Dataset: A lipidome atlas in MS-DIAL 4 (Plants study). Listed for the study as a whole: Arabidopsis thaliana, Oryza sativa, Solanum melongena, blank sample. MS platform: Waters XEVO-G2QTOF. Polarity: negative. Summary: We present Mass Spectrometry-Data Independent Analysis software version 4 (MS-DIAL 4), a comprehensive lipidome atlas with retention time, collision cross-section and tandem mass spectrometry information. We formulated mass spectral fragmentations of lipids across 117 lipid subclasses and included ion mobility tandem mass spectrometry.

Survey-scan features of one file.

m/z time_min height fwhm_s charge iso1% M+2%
159.978 9.94 4.5e2 4 - - -
224.902 9.94 3.5e2 3 - - -
257.814 9.94 2.3e2 3 - - -
1051.892 9.94 3.3e2 6 - - -
322.716 9.94 3.0e2 2 - - -
377.276 9.95 2.7e2 2 - - -
123.055 9.95 4.4e2 2 - - -
146.967 9.96 3.8e2 2 - - -
161.890 9.97 2.7e2 3 - - -
142.878 9.97 4.6e2 2 - - -
257.820 9.97 4.2e2 2 - - -
130.991 9.97 2.4e2 3 - - -
695.470 9.98 2.9e2 2 - - -
245.946 9.98 2.8e2 4 - - -
112.988 9.98 4.6e2 1 - - -
197.806 9.98 2.4e2 2 - - -
231.934 9.99 4.7e2 4 - - -
221.842 9.99 3.8e2 2 - - -
195.810 9.99 2.7e2 3 - - -
136.051 9.99 3.0e2 2 - - -
226.902 9.99 2.2e2 2 - - -
162.892 10.00 2.4e2 1 - - -
1052.904 10.00 3.1e2 2 - - -
226.899 10.00 3.1e2 3 - - -
231.930 10.00 3.4e2 2 - - -
127.051 10.01 3.1e2 11 - - -
187.941 10.01 4.6e2 2 - - -
123.056 10.01 3.6e2 2 - - -
195.813 10.02 3.0e2 1 - - -
121.029 10.02 2.4e2 3 - - -
134.034 10.03 3.0e2 4 - - -
125.035 10.03 2.9e2 2 - - -
245.947 10.03 2.8e2 2 - - -
112.984 10.03 2.2e2 2 - - -
137.008 10.04 2.8e2 4 - - -
485.293 10.04 3.0e2 1 - - -
159.977 10.05 5.3e2 2 - - -
120.057 10.05 2.3e2 2 - - -
110.037 10.05 4.9e2 2 - - -
255.818 10.06 2.7e2 4 - - -
1051.877 10.06 3.8e2 4 - - -
197.806 10.07 2.9e2 2 - - -
231.931 10.08 4.3e2 4 - - -
148.051 10.08 3.6e2 2 - - -
195.811 10.08 3.3e2 4 - - -
951.516 10.08 3.0e2 3 - - -
158.890 10.08 2.2e2 3 - - -
937.534 10.09 3.3e2 3 1 89 -
162.893 10.09 2.4e2 1 - - -
1052.892 10.09 4.2e2 1 - - -
130.991 10.10 2.8e2 2 - - -
123.057 10.10 4.4e2 2 - - -
1051.895 10.10 3.0e2 2 - - -
101.933 10.11 2.8e2 4 - - -
231.937 10.11 3.7e2 1 - - -
245.945 10.11 2.5e2 2 - - -
124.051 10.12 4.9e2 10 - - -
377.274 10.12 4.7e2 2 - - -
669.445 10.12 4.0e2 2 - - -
322.710 10.12 2.5e2 2 - - -
110.041 10.12 3.2e2 2 - - -
485.282 10.13 2.2e2 2 - - -
127.051 10.14 3.0e2 4 - - -
106.041 10.14 4.1e2 6 - - -
219.847 10.14 3.4e2 12 - - -
231.927 10.15 3.3e2 3 - - -
182.837 10.15 3.1e2 2 - - -
142.882 10.15 4.0e2 10 - - -
226.900 10.16 2.5e2 2 - - -
124.052 10.16 5.6e2 2 - - -
159.976 10.16 5.3e2 1 - - -
101.934 10.16 3.2e2 10 - - -
110.042 10.16 2.4e2 1 - - -
243.955 10.17 3.6e2 3 - - -
137.008 10.17 2.3e2 1 - - -
156.981 10.17 2.2e2 3 - - -
134.036 10.19 4.8e2 7 - - -
937.544 10.20 3.0e2 2 - - -
201.959 10.20 2.8e2 3 - - -
221.841 10.20 2.7e2 1 - - -
125.038 10.21 2.6e2 3 - - -
159.978 10.22 4.7e2 3 - - -
142.880 10.22 3.8e2 2 - - -
159.898 10.22 2.2e2 2 - - -
139.050 10.22 2.2e2 2 - - -
110.040 10.22 3.4e2 3 - - -
243.949 10.23 3.2e2 2 - - -
146.967 10.24 3.6e2 4 - - -
669.462 10.24 2.3e2 2 - - -
136.050 10.24 4.1e2 3 - - -
245.942 10.25 2.3e2 2 - - -
219.844 10.26 2.8e2 6 - - -
115.919 10.26 2.8e2 1 - - -
255.825 10.26 3.0e2 3 - - -
377.270 10.26 4.5e2 2 - - -
106.043 10.27 4.1e2 2 - - -
231.934 10.28 4.4e2 6 - - -
693.442 10.28 3.2e2 1 - - -
938.543 10.28 2.6e2 3 - - -
119.946 10.28 2.6e2 5 - - -
111.019 10.28 2.6e2 3 - - -
485.278 10.29 5.1e2 2 - - -
257.819 10.29 4.0e2 2 - - -
159.979 10.30 6.3e2 3 - - -
187.942 10.30 4.4e2 18 - - -
137.007 10.30 3.4e2 2 - - -
112.995 10.30 2.4e2 1 - - -
156.981 10.30 2.4e2 2 - - -
110.034 10.30 2.2e2 3 - - -
159.976 10.32 3.8e2 3 - - -
255.824 10.32 3.4e2 2 - - -
102.933 10.32 2.4e2 2 - - -
191.857 10.33 3.4e2 2 - - -
148.050 10.33 3.0e2 3 - - -
852.826 10.33 3.9e2 1 - - -
144.881 10.34 4.8e2 6 - - -
197.808 10.34 3.7e2 5 - - -
136.051 10.34 3.7e2 2 - - -
322.716 10.34 2.8e2 6 - - -
851.831 10.34 4.4e2 2 - - -
123.056 10.34 4.4e2 6 - - -
142.883 10.34 3.8e2 5 - - -
195.813 10.34 2.9e2 2 - - -
257.822 10.34 2.5e2 3 - - -
107.026 10.35 3.9e2 1 - - -
245.946 10.35 2.8e2 2 - - -
485.289 10.35 3.2e2 2 - - -
106.041 10.36 4.9e2 3 - - -
226.899 10.36 4.0e2 1 - - -
231.937 10.36 2.8e2 2 - - -
130.989 10.36 2.6e2 2 - - -
144.924 10.36 2.3e2 3 - - -
137.038 10.37 2.4e2 2 - - -
201.957 10.38 2.8e2 2 - - -
695.469 10.38 2.3e2 6 - - -
231.932 10.39 6.6e2 2 - - -
952.529 10.39 2.3e2 1 - - -
189.862 10.40 2.3e2 1 - - -
130.995 10.40 2.9e2 1 - - -
137.034 10.40 2.6e2 5 - - -
255.822 10.40 2.8e2 1 - - -
156.897 10.40 2.2e2 2 - - -
137.009 10.41 2.5e2 3 - - -
148.051 10.41 3.6e2 8 - - -
160.893 10.41 2.3e2 7 - - -
195.812 10.41 2.3e2 2 - - -
142.882 10.42 4.0e2 5 - - -
134.038 10.42 3.1e2 5 - - -
130.991 10.43 3.1e2 4 - - -
136.053 10.43 3.0e2 3 - - -
197.811 10.43 2.8e2 3 - - -
671.469 10.44 3.0e2 3 - - -
112.985 10.44 2.8e2 4 - - -
101.933 10.44 3.3e2 3 - - -
127.050 10.45 3.4e2 2 - - -
226.902 10.45 2.9e2 2 - - -
161.897 10.45 2.5e2 3 - - -
107.022 10.46 2.6e2 3 - - -
144.882 10.46 4.5e2 4 - - -
187.941 10.46 4.4e2 3 - - -
146.967 10.46 3.8e2 2 - - -
142.886 10.46 2.5e2 1 - - -
122.036 10.46 2.4e2 4 - - -
106.038 10.47 6.3e2 3 - - -
255.825 10.47 2.9e2 3 - - -
693.454 10.47 2.8e2 1 - - -
257.823 10.47 5.1e2 4 - - -
136.053 10.47 4.3e2 2 - - -
160.893 10.47 2.4e2 3 - - -
195.814 10.48 3.4e2 3 - - -
150.066 10.48 2.7e2 3 - - -
162.892 10.50 2.8e2 3 - - -
243.901 10.50 2.2e2 4 - - -
315.836 10.50 2.2e2 1 - - -
136.049 10.51 2.8e2 2 - - -
160.889 10.51 2.3e2 2 - - -
123.056 10.51 4.3e2 5 - - -
255.821 10.51 3.3e2 4 - - -
322.715 10.51 3.0e2 2 - - -
111.020 10.51 2.9e2 2 - - -
377.283 10.51 2.5e2 2 - - -
182.836 10.51 2.3e2 6 - - -
158.892 10.51 2.2e2 2 - - -
937.524 10.52 3.8e2 2 - - -
951.525 10.52 3.7e2 3 - - -
130.042 10.52 2.3e2 2 - - -
189.862 10.52 2.5e2 3 - - -
187.944 10.52 4.2e2 4 - - -
113.034 10.53 3.4e2 1 - - -
219.845 10.53 3.1e2 4 - - -
162.895 10.53 2.4e2 3 - - -
693.452 10.53 4.7e2 2 - - -
144.924 10.53 3.0e2 4 - - -
951.514 10.54 2.4e2 2 - - -
106.041 10.54 4.6e2 7 - - -
182.833 10.54 3.1e2 3 - - -
110.038 10.55 3.2e2 2 - - -
137.034 10.55 3.1e2 2 - - -
216.884 10.55 2.9e2 2 - - -
377.271 10.55 2.8e2 3 - - -
